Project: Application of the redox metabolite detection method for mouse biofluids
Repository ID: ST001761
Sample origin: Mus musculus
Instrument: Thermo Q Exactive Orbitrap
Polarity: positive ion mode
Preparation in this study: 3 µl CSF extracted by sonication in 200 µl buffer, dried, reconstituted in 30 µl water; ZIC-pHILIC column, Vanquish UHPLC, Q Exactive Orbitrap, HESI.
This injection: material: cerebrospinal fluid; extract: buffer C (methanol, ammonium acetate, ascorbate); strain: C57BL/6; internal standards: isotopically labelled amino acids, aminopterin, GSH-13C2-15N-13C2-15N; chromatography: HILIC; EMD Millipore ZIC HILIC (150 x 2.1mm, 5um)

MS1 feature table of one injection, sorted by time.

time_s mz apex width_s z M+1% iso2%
631 177.055 3.2e4 24 - - -
631 244.190 3.0e4 20 - - -
631 237.169 2.9e4 18 - - -
631 476.321 2.8e4 20 - - -
631 183.102 2.5e4 9 - - -
631 124.040 2.4e4 11 - - -
631 317.149 2.0e4 9 - - -
633 332.061 1.3e5 26 - - -
633 128.953 1.1e5 15 - - -
633 150.998 7.8e4 15 - - -
633 412.046 5.9e4 18 - - -
633 172.024 4.0e4 13 - - -
633 128.034 2.7e4 13 - - -
633 225.196 2.2e4 9 - - -
635 142.026 4.3e4 13 - - -
635 322.295 4.0e4 59 - - -
635 141.139 3.7e4 24 - - -
635 265.179 3.5e4 24 - - -
635 472.339 3.1e4 22 - - -
635 140.118 2.8e4 13 - - -
635 380.337 2.6e4 13 - - -
635 240.096 2.4e4 20 - - -
637 441.162 1.4e5 7 - - -
637 346.087 8.3e4 28 - - -
637 142.948 7.9e4 11 - - -
637 101.071 5.6e4 22 - - -
637 435.300 5.5e4 81 - - -
637 129.066 4.5e4 18 - - -
637 84.044 4.5e4 20 - - -
637 304.175 4.1e4 28 - - -
637 127.087 4.1e4 24 - - -
637 437.345 4.1e4 11 - - -
637 361.365 4.1e4 37 - - -
637 708.487 3.3e4 13 - - -
637 232.169 3.3e4 26 - - -
637 124.041 3.2e4 15 - - -
637 144.066 3.2e4 9 - - -
637 408.272 3.1e4 13 - - -
637 612.181 3.0e4 9 - - -
637 361.085 2.9e4 9 - - -
637 121.040 2.8e4 20 - - -
637 168.123 2.7e4 26 - - -
637 190.050 2.7e4 15 - - -
637 386.080 2.5e4 13 - - -
639 385.027 6.0e4 11 - - -
639 394.352 3.7e4 35 - - -
639 178.035 3.0e4 20 - - -
642 372.951 4.3e4 9 - - -
642 758.220 3.7e4 20 - - -
642 294.007 3.4e4 11 - - -
642 117.102 3.2e4 28 - - -
644 392.129 1.3e5 13 - - -
644 258.060 6.7e4 22 - - -
644 214.071 5.7e4 20 - - -
644 196.060 5.2e4 17 - - -
644 319.077 4.2e4 11 - - -
644 349.076 3.5e4 11 - - -
644 312.167 3.3e4 13 - - -
644 226.159 3.0e4 52 - - -
644 122.096 2.9e4 9 - - -
644 332.005 2.8e4 13 - - -
644 336.310 2.3e4 13 - - -
646 370.038 8.1e4 17 - - -
646 291.082 5.5e4 22 - - -
646 285.071 4.4e4 22 - - -
646 242.066 4.1e4 13 - - -
646 329.029 3.7e4 15 - - -
646 158.118 2.9e4 9 - - -
646 225.196 2.4e4 9 - - -
648 233.113 1.2e5 13 - - -
648 162.998 7.1e4 46 - - -
648 261.071 7.0e4 15 - - -
648 552.975 4.0e4 13 - - -
648 144.102 3.2e4 20 - - -
648 229.235 2.7e4 20 - - -
648 118.068 2.7e4 20 - - -
650 338.071 1.2e5 22 - - -
650 268.967 9.3e4 42 - - -
650 326.048 8.6e4 20 - - -
650 517.129 8.1e4 22 - - -
650 360.053 7.3e4 20 - - -
650 165.051 6.4e4 39 - - -
650 307.077 5.6e4 17 - - -
650 574.957 5.5e4 20 - - -
650 685.000 5.2e4 20 - - -
650 177.055 3.6e4 26 - - -
650 313.052 3.3e4 9 - - -
650 611.050 3.2e4 20 - - -
650 193.002 2.7e4 13 - - -
650 112.039 2.6e4 17 - - -
650 120.044 2.4e4 11 - - -
650 612.181 2.4e4 9 - - -
650 179.064 2.3e4 9 - - -
650 185.117 2.0e4 9 - - -
652 246.985 1.3e5 28 - - -
652 276.071 1.3e5 24 - - -
652 461.002 1.2e5 26 1 27 -
652 263.087 7.8e4 22 - - -
652 239.066 7.7e4 11 - - -
652 442.063 7.6e4 15 - - -
652 447.018 7.1e4 15 - - -
652 322.076 5.6e4 26 - - -
652 213.087 5.4e4 33 - - -
652 336.104 5.3e4 26 - - -
652 475.083 5.2e4 26 - - -
652 292.113 4.8e4 42 - - -
652 319.077 4.6e4 22 - - -
652 274.103 4.1e4 11 - - -
652 526.431 4.0e4 13 - - -
652 259.092 4.0e4 11 - - -
652 144.066 3.7e4 39 - - -
652 230.140 3.6e4 39 - - -
652 460.269 3.6e4 26 - - -
652 385.087 3.6e4 13 - - -
652 198.112 3.2e4 20 - - -
652 468.389 3.1e4 13 - - -
652 285.200 3.0e4 17 - - -
652 280.104 2.9e4 11 - - -
652 411.062 2.9e4 13 - - -
652 332.999 2.9e4 28 - - -
652 448.349 2.8e4 15 - - -
652 169.122 2.5e4 35 - - -
655 105.110 1.2e5 33 - - -
655 200.040 8.7e4 31 - - -
655 469.000 6.1e4 24 - - -
655 241.067 5.5e4 35 - - -
655 311.028 4.3e4 33 - - -
655 691.005 4.2e4 20 - - -
655 149.060 3.3e4 85 - - -
655 149.071 2.8e4 46 - - -
657 409.046 1.4e5 28 - - -
657 383.013 9.3e4 24 - - -
657 403.038 9.3e4 26 - - -
657 706.983 7.5e4 37 - - -
657 409.183 4.7e4 46 - - -
657 218.051 3.2e4 11 - - -
657 332.005 3.1e4 28 - - -
659 216.018 9.1e4 46 - - -
659 320.108 5.2e4 31 - - -
659 294.081 5.1e4 31 - - -
659 558.979 3.6e4 26 - - -
659 367.035 3.4e4 15 - - -
659 459.087 3.0e4 11 - - -
659 168.123 3.0e4 17 - - -
659 233.174 2.9e4 11 - - -
659 404.091 2.7e4 15 - - -
659 146.045 2.7e4 11 - - -
661 90.091 9.6e4 39 - - -
661 619.084 6.9e4 20 - - -
661 261.079 5.1e4 22 - - -
661 664.462 5.1e4 39 - - -
661 405.054 4.5e4 13 - - -
661 252.159 4.0e4 20 - - -
661 412.156 3.5e4 11 - - -
661 139.112 3.3e4 15 - - -
661 237.169 3.0e4 11 - - -
661 369.428 3.0e4 9 - - -
663 335.071 1.4e5 15 - - -
663 490.124 1.1e5 15 - - -
663 303.082 8.6e4 39 - - -
663 330.029 5.6e4 35 - - -
663 389.017 4.7e4 33 - - -
663 363.066 3.9e4 15 - - -
663 74.094 3.7e4 48 - - -
663 256.263 3.6e4 50 - - -
663 315.079 3.6e4 31 - - -
663 357.053 3.5e4 9 - - -
663 159.149 3.4e4 33 - - -
663 124.040 2.8e4 26 - - -
663 186.185 2.7e4 26 - - -
663 141.066 2.5e4 13 - - -
663 126.055 2.5e4 13 - - -
663 240.096 2.3e4 13 - - -
663 384.077 2.0e4 9 - - -
666 101.071 3.8e4 22 - - -
666 712.998 3.7e4 28 - - -
666 179.064 3.3e4 22 - - -
666 229.235 3.2e4 164 - - -
666 327.252 2.9e4 9 - - -
666 178.123 2.6e4 15 - - -
666 182.012 2.6e4 17 - - -
666 164.055 2.5e4 9 - - -
666 570.456 2.2e4 9 - - -
666 170.129 2.0e4 9 - - -
668 603.141 4.7e4 13 - - -
668 498.970 4.0e4 22 - - -
668 148.025 3.7e4 15 - - -
668 350.326 3.5e4 125 - - -
668 685.202 3.2e4 17 - - -
668 74.060 3.1e4 22 - - -
668 154.134 2.7e4 9 - - -
668 208.191 2.3e4 9 - - -
670 269.038 6.8e4 13 - - -
670 196.982 5.9e4 48 - - -
670 327.078 5.5e4 26 - - -
670 295.050 4.2e4 37 - - -
670 334.984 4.1e4 35 - - -
670 155.081 3.5e4 31 - - -
670 302.048 3.3e4 13 - - -
670 480.233 1.9e4 24 - - -
672 305.097 9.9e4 15 - - -
672 504.980 6.8e4 46 - - -
672 350.155 6.2e4 13 - - -
672 229.045 3.7e4 11 - - -
672 728.965 3.1e4 26 - - -
672 405.299 3.1e4 15 - - -
672 143.107 3.0e4 28 - - -
672 317.032 2.9e4 20 - - -
672 138.055 2.7e4 22 - - -
672 251.047 2.6e4 9 - - -
672 128.071 2.5e4 9 - - -
672 278.268 2.3e4 26 - - -
674 74.099 4.2e4 9 - - -
674 404.994 3.9e4 26 - - -
674 209.153 3.7e4 37 - - -
674 758.220 3.7e4 24 - - -
674 304.299 3.5e4 35 - - -
674 169.122 3.2e4 48 - - -
674 287.221 3.1e4 18 - - -
674 117.102 2.3e4 15 - - -
674 158.118 2.2e4 9 - - -
677 309.984 4.4e4 28 - - -
677 101.060 4.0e4 9 - - -
677 415.211 3.7e4 22 - - -
677 472.339 3.6e4 20 - - -
677 186.149 3.5e4 52 - - -
677 356.966 3.4e4 22 - - -
677 494.125 3.4e4 18 - - -
677 240.033 3.3e4 28 - - -
677 124.041 3.3e4 13 - - -
677 111.055 3.2e4 13 - - -
677 734.979 2.7e4 11 - - -
677 308.950 2.5e4 9 - - -
677 106.086 2.4e4 15 - - -
677 141.139 2.4e4 13 - - -
677 305.268 2.4e4 9 - - -
679 257.044 4.9e4 44 - - -
679 102.091 3.5e4 112 - - -
679 477.098 2.9e4 11 - - -
679 142.086 2.8e4 24 - - -
679 101.071 2.6e4 18 - - -
679 118.068 2.5e4 31 - - -
679 166.064 1.9e4 11 - - -
681 260.196 4.6e4 18 - - -
681 265.179 3.9e4 88 - - -
681 294.006 3.9e4 26 - - -
681 292.973 3.3e4 15 - - -
681 427.095 3.1e4 9 - - -
681 312.228 2.9e4 31 - - -
681 72.081 2.8e4 13 - - -
681 190.050 2.4e4 26 - - -
681 128.071 2.3e4 35 - - -
683 132.077 6.2e4 11 - - -
683 117.139 4.1e4 39 - - -
683 253.179 3.3e4 48 - - -
683 230.140 3.3e4 11 - - -
683 382.109 3.2e4 42 - - -
683 372.065 3.2e4 33 - - -
683 115.112 3.0e4 9 - - -
683 202.990 2.9e4 13 - - -
683 297.057 2.5e4 33 - - -
683 126.066 2.1e4 20 - - -
685 274.975 1.0e5 33 - - -
685 153.091 3.6e4 72 - - -
685 125.107 3.6e4 18 - - -
685 424.363 3.4e4 28 - - -
685 178.035 3.3e4 85 - - -
685 240.142 3.3e4 13 - - -
685 168.123 3.3e4 11 - - -
685 75.093 3.2e4 39 - - -
685 237.169 3.1e4 11 - - -
685 164.930 3.1e4 9 - - -
685 125.096 2.5e4 9 - - -
685 314.147 2.3e4 9 - - -
685 170.165 2.2e4 9 - - -
687 611.183 4.2e4 96 - - -
687 126.103 2.5e4 24 - - -
687 251.046 2.3e4 26 - - -
690 265.111 4.8e4 37 - - -
690 305.268 2.4e4 18 - - -
692 100.024 3.5e4 35 - - -
692 122.071 2.2e4 9 - - -
694 405.075 9.1e4 79 - - -
694 217.007 7.7e4 24 - - -
694 211.019 7.3e4 15 - - -
694 113.060 3.5e4 160 - - -
694 166.064 2.8e4 9 - - -
694 215.973 2.2e4 11 - - -
694 106.086 1.9e4 11 - - -
696 156.948 1.1e5 22 - - -
696 408.062 8.0e4 15 - - -
696 488.300 4.6e4 88 - - -
696 148.025 3.6e4 158 - - -
696 191.958 3.5e4 26 - - -
696 391.036 3.5e4 24 - - -
696 117.102 3.5e4 15 - - -
696 312.167 3.4e4 44 - - -
696 332.999 3.3e4 46 - - -
696 340.267 3.3e4 42 - - -
696 246.001 3.0e4 26 - - -
696 374.885 3.0e4 9 - - -
696 280.162 2.9e4 18 - - -
696 149.071 2.4e4 11 - - -
696 244.190 2.3e4 15 - - -
696 512.415 2.0e4 11 - - -
696 369.428 2.0e4 15 - - -
696 162.099 2.0e4 9 - - -
698 383.093 1.4e5 48 - - -
698 190.035 7.5e4 37 - - -
698 174.998 7.4e4 20 - - -
698 255.008 6.0e4 20 - - -
698 387.083 4.3e4 15 - - -
698 252.029 3.9e4 15 - - -
698 265.975 3.8e4 13 - - -
698 179.064 3.7e4 66 - - -
698 268.925 3.6e4 13 - - -
698 540.130 3.5e4 18 - - -
698 213.035 3.2e4 11 - - -
698 126.055 3.0e4 24 - - -
698 336.926 3.0e4 11 - - -
698 233.174 2.8e4 28 - - -
698 287.957 2.8e4 15 - - -
698 122.096 2.6e4 18 - - -
698 329.059 2.4e4 15 - - -
698 111.055 2.2e4 15 - - -
698 273.957 2.1e4 9 - - -
698 197.023 2.1e4 9 - - -
698 247.226 2.1e4 11 - - -
698 185.154 1.9e4 9 - - -
701 307.076 1.1e5 18 - - -
701 281.953 9.3e4 15 - - -
701 211.002 8.5e4 18 - - -
701 269.038 8.1e4 20 - - -
701 225.072 7.4e4 55 - - -
701 232.984 5.6e4 24 - - -
701 134.966 5.4e4 15 - - -
701 352.904 4.9e4 13 - - -
701 236.051 4.6e4 15 - - -
701 410.030 4.3e4 20 - - -
701 304.161 3.8e4 11 - - -
701 193.008 3.6e4 18 - - -
701 291.020 3.5e4 11 - - -
701 366.986 3.0e4 15 - - -
701 230.140 3.0e4 37 - - -
701 472.339 2.9e4 9 - - -
701 139.075 2.8e4 24 - - -
701 143.118 2.7e4 39 - - -
701 183.102 2.6e4 48 - - -
701 240.096 2.6e4 20 - - -
701 394.352 2.5e4 11 - - -
701 141.139 2.4e4 11 - - -
701 322.979 2.4e4 11 - - -
701 336.310 2.4e4 9 - - -
701 314.147 2.3e4 11 - - -
701 432.012 1.9e4 9 - - -
701 224.185 1.9e4 9 - - -
703 175.144 4.1e4 13 - - -
703 408.272 3.1e4 15 - - -
703 229.013 3.0e4 9 - - -
703 109.101 2.9e4 33 - - -
703 252.159 2.7e4 11 - - -
703 72.081 2.6e4 18 - - -
703 123.080 2.5e4 9 - - -
703 685.201 2.5e4 9 - - -
703 220.177 2.5e4 26 - - -
703 75.093 2.4e4 15 - - -
703 238.180 2.2e4 11 - - -
705 253.103 1.4e5 68 - - -
705 125.038 4.9e4 35 - - -
705 221.149 4.4e4 20 - - -
705 338.071 3.4e4 24 - - -
705 186.185 3.0e4 18 - - -
705 344.058 3.0e4 22 - - -
705 188.129 2.9e4 37 - - -
705 74.060 2.0e4 24 - - -
705 276.155 2.0e4 9 - - -
705 760.219 2.0e4 9 - - -
707 74.098 5.4e4 22 - - -
707 468.389 2.9e4 18 - - -
707 613.158 2.8e4 11 - - -
707 169.086 2.5e4 20 - - -
707 211.169 2.4e4 26 - - -
707 157.122 2.2e4 24 - - -
707 476.321 2.2e4 9 - - -
707 380.337 1.9e4 13 - - -
709 310.086 7.9e4 13 - - -
709 322.076 6.8e4 15 - - -
709 275.087 3.8e4 22 - - -
709 240.142 3.4e4 42 - - -
709 120.044 3.2e4 13 - - -
709 124.039 2.8e4 64 - - -
709 535.265 2.8e4 31 - - -
709 138.091 2.7e4 15 - - -
712 641.148 5.9e4 13 - - -
712 244.023 4.8e4 13 - - -
712 218.975 4.8e4 15 - - -
712 226.159 3.7e4 105 - - -
712 183.965 3.5e4 11 - - -
712 424.363 3.1e4 44 - - -
712 570.456 2.9e4 13 - - -
